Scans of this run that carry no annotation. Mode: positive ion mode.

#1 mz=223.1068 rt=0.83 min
99.043	17
110.084	15
120.080	100
123.100	31
135.079	28
151.000	17
170.059	17
175.119	24
176.103	18
183.101	26
206.116	21
207.046	27

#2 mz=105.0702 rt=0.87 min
103.099	16
105.070	100

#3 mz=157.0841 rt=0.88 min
101.022	24
139.082	15
141.093	21
157.081	100

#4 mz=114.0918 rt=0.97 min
114.090	100

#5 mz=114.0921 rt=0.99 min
96.090	17
114.093	100

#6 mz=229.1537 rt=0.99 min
86.099	86
116.080	100
130.040	89
143.109	72
144.106	69
151.073	42
185.000	81
187.130	94
193.091	72
194.097	56
195.139	64
210.025	47
211.102	100
211.141	78
212.106	69
223.106	58
227.179	33

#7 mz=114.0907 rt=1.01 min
114.091	100

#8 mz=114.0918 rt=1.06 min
97.063	28
114.091	100

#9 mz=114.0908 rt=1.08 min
113.059	24
114.062	27
114.091	100

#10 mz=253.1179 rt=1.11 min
97.102	24
98.066	25
116.073	29
120.082	24
121.049	23
136.046	26
138.053	16
149.126	21
166.065	11
166.089	20
209.013	14
219.150	22
231.031	11
235.107	21
253.119	100

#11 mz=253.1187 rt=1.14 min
93.069	20
120.083	18
127.151	15
140.061	23
166.094	19
180.042	22
187.078	14
205.079	15
207.112	15
207.161	19
207.261	13
234.946	14
235.105	15
236.111	36
237.140	14
249.041	15
249.163	13
253.118	100

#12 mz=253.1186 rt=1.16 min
99.043	17
101.059	27
101.105	12
149.066	13
155.082	21
166.084	19
195.105	19
207.017	24
207.046	13
207.089	16
207.114	38
217.200	17
224.095	17
234.150	15
234.946	19
235.056	15
235.102	16
235.127	15
236.114	14
237.002	14
253.116	100

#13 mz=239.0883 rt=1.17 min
83.083	21
162.099	27
179.105	15
184.984	17
198.115	13
203.136	25
205.053	22
212.097	15
212.126	21
217.079	30
222.099	29
222.123	16
239.092	100

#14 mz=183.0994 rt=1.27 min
93.071	35
95.084	22
97.967	11
111.052	14
125.043	13
125.074	11
131.982	14
133.061	23
141.956	34
142.968	13
144.001	12
148.976	15
149.061	14
159.970	45
162.066	18
165.084	23
165.112	16
167.075	26
167.099	13
169.056	15
177.979	14
183.099	100

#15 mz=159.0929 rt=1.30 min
91.055	14
93.073	13
99.045	45
132.087	25
141.096	21
141.958	22
159.094	100

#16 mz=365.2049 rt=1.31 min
116.075	6
118.064	9
146.037	9
146.061	7
146.088	8
153.051	8
154.047	6
159.123	10
175.111	10
188.072	100
189.039	5
189.076	11
205.003	9
205.060	4
205.096	81
205.137	6
205.174	7
206.101	15
229.099	6
233.174	5
239.086	6
251.098	7
254.057	10
254.114	11
261.091	7
275.118	8
291.113	7
308.308	6
321.171	5
346.151	6
349.058	5
349.156	10
363.218	8
365.202	6

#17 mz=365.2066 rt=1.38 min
91.059	18
101.061	16
114.094	27
117.083	21
125.098	19
136.079	22
145.086	19
146.056	23
159.082	19
160.092	12
165.043	21
165.092	14
188.072	60
189.070	18
189.165	13
195.116	17
205.099	100
206.096	34
207.000	21
207.052	17
207.115	18
229.156	14
243.090	20
246.111	18
251.104	16
251.154	13
258.110	18
303.071	14
331.061	23
332.145	16
333.155	12
349.143	14
350.089	11
353.162	17
363.195	17
363.237	18

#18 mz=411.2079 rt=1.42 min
115.109	21
143.109	20
183.072	40
183.099	100
183.128	16
184.110	12
185.119	13
197.091	14
205.094	12
207.066	18
219.130	12
224.098	15
229.126	13
234.084	15
235.084	11
249.113	16
251.022	11
251.094	16
251.136	12
252.101	13
253.108	14
267.033	14
274.082	13
276.166	22
277.153	13
280.175	11
297.138	17
297.172	14
312.131	19
322.107	18
362.774	21
373.696	20
377.157	13
405.188	16
409.199	11
411.211	12

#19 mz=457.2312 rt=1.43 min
114.088	21
156.081	11
170.083	20
183.110	39
184.124	21
204.040	4
209.092	15
227.077	15
229.117	100
229.152	23
230.124	22
230.155	13
231.168	13
238.074	15
242.144	14
287.107	11
291.154	9
293.087	11
295.044	10
295.136	17
295.160	19
296.088	11
297.007	11
299.053	17
299.101	21
299.170	24
303.092	15
314.991	17
320.126	13
343.156	16
353.129	14
376.129	15
426.943	11
447.201	18
454.214	13
457.237	22

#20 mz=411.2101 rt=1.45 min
101.061	8
116.075	10
124.078	13
156.078	16
162.177	9
173.151	10
181.072	15
183.100	100
184.064	13
184.097	16
185.084	10
189.055	8
195.066	14
197.127	8
223.082	5
233.070	8
249.141	11
251.018	10
251.097	11
252.095	8
253.019	6
253.073	6
253.121	12
269.014	9
278.055	17
289.084	8
296.160	9
297.139	11
303.082	10
316.038	9
318.162	6
334.108	8
346.187	14
393.195	11
393.725	7

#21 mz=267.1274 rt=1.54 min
101.057	62
111.971	86
145.110	60
179.073	64
186.123	62
207.138	50
209.126	100
210.118	45
220.062	57
231.804	40
232.147	62
243.074	57
249.098	71
249.135	40
250.148	50
251.129	57
251.182	52
265.138	57

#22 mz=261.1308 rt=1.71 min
85.023	15
105.035	18
132.078	21
137.103	22
158.998	17
159.101	15
183.103	17
189.124	13
203.029	15
206.156	24
209.155	20
227.000	19
227.138	20
227.162	15
227.183	10
240.116	10
242.141	22
243.128	13
261.132	100

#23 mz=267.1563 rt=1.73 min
101.061	91
102.953	27
112.049	88
149.095	79
173.096	85
209.117	82
229.288	18
248.162	67
249.141	97
250.085	100
257.087	85
257.110	73
265.135	27

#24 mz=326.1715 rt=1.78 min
95.084	19
110.074	20
119.083	21
129.097	20
139.071	20
143.120	14
144.061	31
156.081	33
157.085	17
159.073	17
161.061	25
166.109	24
168.076	14
168.104	23
170.119	13
175.137	20
176.082	21
194.044	20
195.113	20
196.063	21
207.152	17
209.074	14
229.086	19
238.187	16
255.124	25
267.100	16
282.185	18
289.111	12
299.111	15
324.197	23
326.172	100

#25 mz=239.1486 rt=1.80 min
84.061	100
90.907	17
133.084	67
139.050	47
151.074	92
163.066	67
221.080	47
223.139	78

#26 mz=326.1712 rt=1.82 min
106.054	10
120.082	10
127.039	8
129.101	8
131.059	9
140.068	11
143.116	10
152.187	9
156.086	7
165.105	7
167.107	11
177.059	9
181.080	11
194.092	11
198.096	11
203.156	6
209.087	14
210.089	12
238.194	8
248.181	10
264.180	8
267.055	8
280.178	7
285.039	7
291.052	9
308.039	8
308.245	6
309.213	8
321.289	6
324.653	6
326.170	100

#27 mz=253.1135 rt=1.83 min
101.089	18
125.074	26
125.132	19
134.056	18
163.016	17
167.071	18
181.018	25
181.088	20
182.121	24
192.151	22
193.083	100
208.114	19
209.089	14
220.216	18
234.931	10
235.087	30
236.160	14
237.104	11
237.886	20
240.165	18

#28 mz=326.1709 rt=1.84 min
95.072	6
109.065	8
110.064	8
111.085	7
114.092	8
142.124	8
152.116	7
153.065	7
155.105	7
156.076	8
157.078	10
165.102	7
168.102	7
182.084	9
189.045	6
194.058	7
195.097	6
209.086	9
209.120	7
215.066	7
231.098	9
238.175	9
239.120	8
282.162	7
283.106	6
283.193	7
298.021	9
301.002	8
306.092	8
307.134	13
309.146	8
309.201	6
309.225	9
310.133	6
317.094	8
326.173	100

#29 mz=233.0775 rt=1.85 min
95.047	14
107.041	15
155.067	15
166.130	22
170.119	10
173.059	15
176.111	11
178.075	19
179.076	17
179.102	12
189.069	24
197.122	20
211.077	8
215.127	14
216.051	15
217.112	20
218.111	20
222.049	17
225.101	22
233.078	100

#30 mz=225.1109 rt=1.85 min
129.095	23
151.037	14
159.974	14
161.091	16
169.022	20
175.006	17
180.077	13
184.822	18
191.175	27
194.966	19
195.982	26
206.070	18
207.049	29
207.137	26
209.129	27
225.110	100

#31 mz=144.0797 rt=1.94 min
99.085	12
103.053	12
113.958	18
117.068	17
144.082	100

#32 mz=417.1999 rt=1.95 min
130.056	7
132.083	9
139.090	8
144.083	42
146.078	11
163.102	11
168.981	8
179.025	15
183.081	8
183.103	32
192.019	9
195.103	9
200.125	10
201.058	8
215.095	10
217.097	100
218.100	32
218.144	15
219.123	10
222.943	9
235.094	16
235.124	9
273.064	9
273.153	9
276.060	8
277.133	10
282.172	9
315.087	7
319.162	9
350.097	8
369.171	8
388.154	11
391.343	8
400.226	8
401.154	7
411.704	10

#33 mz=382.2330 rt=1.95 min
105.076	18
113.076	23
143.092	26
156.046	19
159.108	20
161.013	22
164.075	18
173.091	18
182.065	19
183.096	22
185.111	26
188.074	23
205.137	19
207.147	18
209.092	19
222.952	23
223.094	58
233.070	27
238.138	20
249.076	28
250.106	20
265.100	17
265.129	20
267.153	19
271.109	17
278.162	21
279.043	20
308.102	19
308.165	17
336.233	20
337.216	20
351.148	20
352.108	20
358.165	22
367.260	19
382.235	100

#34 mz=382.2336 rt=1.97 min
101.057	24
112.087	19
125.101	25
127.111	10
129.056	12
134.072	15
140.061	14
141.126	11
144.075	17
152.047	18
160.120	17
165.127	12
183.097	31
197.133	16
199.095	16
223.041	13
223.098	27
225.053	11
225.116	18
234.087	14
257.071	12
260.027	12
275.187	15
287.087	12
314.203	24
318.223	11
319.215	12
337.207	17
338.032	13
338.237	12
364.129	12
365.219	14
369.714	17
380.140	16
380.218	19
382.234	100

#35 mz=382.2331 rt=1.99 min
112.099	22
120.080	29
129.090	27
144.108	22
157.080	23
166.084	33
175.108	25
183.101	38
184.099	23
185.108	33
195.099	23
200.059	22
214.117	21
221.992	24
223.094	60
224.094	21
233.176	20
237.115	30
239.125	24
243.167	22
265.128	24
273.070	26
302.146	27
316.119	21
316.176	23
317.924	24
318.226	20
326.122	25
329.193	21
336.230	51
364.170	31
365.848	25
366.119	28
370.039	32
380.136	27
382.235	100

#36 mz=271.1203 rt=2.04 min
101.107	7
102.056	15
110.074	8
114.092	10
139.048	13
149.058	13
154.087	9
161.008	11
164.049	8
165.010	12
167.109	10
184.074	13
191.109	8
195.111	11
208.087	11
209.097	9
211.104	10
212.077	10
213.113	9
225.110	13
226.085	6
226.109	10
226.154	12
228.110	21
229.114	12
234.983	8
238.116	16
242.199	10
245.817	14
251.217	9
253.113	15
254.142	9
257.026	11
267.107	9
271.118	100

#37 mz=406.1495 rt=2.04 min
84.048	29
104.068	26
139.043	29
144.082	17
151.041	30
153.058	13
155.124	20
156.076	26
181.049	20
188.068	13
193.024	21
193.049	36
201.126	14
207.066	13
210.095	18
213.084	30
215.141	24
221.079	23
233.078	21
234.041	22
244.091	15
263.096	25
264.069	13
269.132	21
269.168	27
285.029	19
285.083	18
285.116	21
303.088	100
303.998	17
304.088	17
330.858	25
335.200	17
352.956	20
404.146	21
406.150	37

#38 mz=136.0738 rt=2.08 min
135.028	27
135.109	13
135.631	18
135.768	34
136.073	100

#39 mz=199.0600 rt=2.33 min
95.050	17
111.119	13
121.843	15
123.040	24
135.005	13
137.096	25
140.048	17
141.051	29
155.069	100
159.969	20
167.029	31
174.972	17
175.113	29
183.101	19
184.035	23
199.063	94

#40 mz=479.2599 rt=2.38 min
110.074	13
116.068	13
119.035	11
137.077	11
167.073	12
171.086	13
175.042	14
177.029	17
178.062	15
186.134	16
197.104	20
217.054	14
219.159	12
223.064	14
228.047	14
230.076	12
235.105	14
237.021	12
239.088	12
241.131	12
243.124	18
251.097	14
251.126	100
253.104	16
267.120	14
267.156	14
279.998	15
299.059	12
311.118	14
317.097	16
338.109	14
424.218	12
437.879	13
464.242	12
469.155	12
469.837	16

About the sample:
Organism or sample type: Homo sapiens
Mass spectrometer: maXis
Study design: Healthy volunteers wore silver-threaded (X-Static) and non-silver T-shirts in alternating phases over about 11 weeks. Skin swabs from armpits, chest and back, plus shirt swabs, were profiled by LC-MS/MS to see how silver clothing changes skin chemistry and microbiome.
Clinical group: healthy
Time: Week 9
Method: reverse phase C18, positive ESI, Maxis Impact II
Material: skin swab, chest
Dataset: Lululemon clothes study
Repository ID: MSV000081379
